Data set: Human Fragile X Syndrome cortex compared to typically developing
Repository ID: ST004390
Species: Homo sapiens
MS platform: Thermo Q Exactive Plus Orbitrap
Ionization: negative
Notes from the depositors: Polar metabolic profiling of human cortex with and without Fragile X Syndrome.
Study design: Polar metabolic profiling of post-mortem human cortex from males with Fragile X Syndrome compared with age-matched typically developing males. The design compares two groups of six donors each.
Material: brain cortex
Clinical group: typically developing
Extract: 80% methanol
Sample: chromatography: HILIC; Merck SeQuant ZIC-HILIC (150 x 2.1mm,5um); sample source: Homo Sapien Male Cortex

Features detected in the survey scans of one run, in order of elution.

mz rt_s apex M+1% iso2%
107.035 865 3.5e5 - -
132.056 865 2.3e5 - -
145.051 865 1.3e5 - -
121.051 865 1.0e5 - -
136.051 865 9.7e4 - -
131.035 865 9.1e4 - -
130.040 865 8.5e4 - -
157.051 865 7.7e4 - -
105.045 865 7.0e4 - -
186.078 865 5.8e4 - -
160.051 865 3.8e4 - -
198.078 865 3.8e4 - -
177.077 865 3.8e4 - -
172.062 865 3.5e4 - -
146.035 865 3.5e4 - -
190.073 865 3.2e4 - -
135.055 865 3.1e4 - -
152.046 865 3.1e4 - -
93.008 865 3.0e4 - -
143.107 871 2.7e5 - -
78.958 871 2.4e5 - -
95.024 871 5.6e4 - -
107.024 871 5.0e4 - -
109.039 873 2.7e5 - -
254.982 873 2.2e5 - -
83.024 873 1.5e5 - -
125.034 873 3.6e4 - -
138.066 873 3.5e4 - -
99.019 873 3.3e4 - -
74.992 874 1.8e5 - -
143.107 876 2.5e5 - -
114.055 876 1.8e5 - -
94.992 877 1.7e5 - -
199.097 877 3.3e4 - -
123.044 878 2.0e5 - -
131.035 878 1.0e5 - -
134.035 878 9.6e4 - -
150.066 878 7.6e4 - -
133.051 878 6.4e4 - -
119.024 878 4.7e4 - -
173.046 878 4.3e4 - -
146.071 878 4.1e4 - -
166.053 880 3.5e5 - -
149.060 880 3.1e4 - -
175.062 886 6.6e4 - -
201.077 886 3.1e4 - -
93.008 886 3.1e4 - -
144.056 889 5.5e4 - -
198.078 889 3.1e4 - -
143.107 892 2.3e5 - -
116.024 892 3.8e4 - -
135.055 892 3.0e4 - -
94.992 893 2.0e5 - -
131.035 896 1.8e5 - -
157.051 896 1.2e5 - -
216.089 896 3.5e4 - -
228.089 896 3.4e4 - -
117.091 896 3.3e4 - -
166.053 900 3.6e5 - -
128.034 900 1.8e5 - -
90.970 900 1.8e5 - -
75.993 905 3.2e4 - -
128.034 906 1.9e5 - -
146.035 909 3.6e4 - -
125.899 909 3.2e4 - -
89.020 911 3.3e4 - -
166.053 912 3.5e5 - -
109.039 912 2.5e5 - -
143.107 912 2.3e5 - -
136.051 912 9.6e4 - -
124.050 912 4.8e4 - -
131.035 914 6.7e4 - -
127.050 914 3.1e4 - -
88.039 918 3.4e5 - -
132.056 921 1.8e5 - -
145.051 921 1.3e5 - -
131.035 921 7.3e4 - -
186.078 921 3.7e4 - -
119.024 921 3.6e4 - -
144.056 921 3.4e4 - -
173.046 921 3.4e4 - -
202.073 921 3.2e4 - -
143.107 922 2.6e5 - -
128.034 922 1.9e5 - -
88.039 924 3.6e5 - -
78.958 924 1.8e5 - -
109.039 925 1.9e5 - -
89.020 925 3.2e4 - -
94.992 927 2.3e5 - -
107.933 927 3.4e4 - -
110.999 928 3.3e4 - -
128.034 931 2.1e5 - -
123.901 933 8.2e4 - -
125.899 935 3.7e4 - -
78.958 938 1.9e5 - -
160.892 938 3.0e4 - -
109.039 940 3.1e5 - -
121.028 940 3.0e5 - -
149.046 940 4.7e4 - -
172.062 940 3.9e4 - -
143.107 941 2.8e5 - -
117.927 941 1.6e5 - -
166.053 943 3.7e5 - -
131.035 943 8.1e4 - -
143.107 946 2.3e5 - -
78.958 949 1.5e5 - -
131.035 949 9.5e4 - -
164.046 949 5.2e4 - -
216.089 949 4.7e4 - -
146.035 949 3.9e4 - -
164.115 949 2.9e4 - -
128.034 950 2.0e5 7 -
174.040 953 4.9e4 - -
109.040 956 3.2e5 - -
117.927 956 2.1e5 - -
121.040 956 1.7e5 - -
74.992 956 1.6e5 - -
136.051 956 1.2e5 - -
134.035 956 1.1e5 - -
157.051 956 9.4e4 - -
133.040 956 5.5e4 - -
146.071 956 4.8e4 - -
116.024 956 4.1e4 - -
135.055 956 3.3e4 - -
143.107 957 2.6e5 12 -
137.035 960 5.5e4 - -
162.066 962 6.8e4 - -
198.078 962 3.7e4 - -
134.071 962 3.2e4 - -
121.028 963 2.9e5 - -
107.024 963 8.0e4 - -
123.019 963 4.0e4 - -
166.061 963 3.7e4 - -
216.089 963 3.5e4 - -
190.073 963 3.5e4 - -
135.030 963 3.0e4 - -
139.050 963 3.0e4 - -
131.035 965 1.3e5 - -
133.051 965 1.1e5 - -
150.066 965 8.2e4 - -
186.078 965 7.1e4 - -
187.062 965 7.0e4 - -
202.073 965 5.9e4 - -
119.024 965 5.6e4 - -
172.062 965 5.3e4 - -
174.066 965 3.6e4 - -
191.057 965 3.1e4 - -
212.094 965 3.1e4 - -
96.055 965 3.1e4 - -
114.055 966 2.1e5 - -
94.992 968 2.5e5 - -
145.051 968 1.9e5 - -
149.046 968 7.7e4 - -
152.046 968 4.8e4 - -
177.077 968 4.3e4 - -
150.030 968 4.0e4 - -
114.019 968 4.0e4 - -
140.046 968 3.4e4 - -
148.043 968 3.2e4 - -
143.107 969 2.5e5 - -
201.077 969 3.4e4 - -
74.992 971 1.7e5 - -
162.957 974 3.6e4 - -
131.035 975 3.4e4 - -
156.894 975 3.0e4 - -
143.107 976 2.5e5 - -
74.992 978 1.6e5 - -
121.028 979 2.8e5 - -
124.006 979 4.6e4 - -
94.992 981 2.8e5 - -
143.107 984 2.8e5 - -
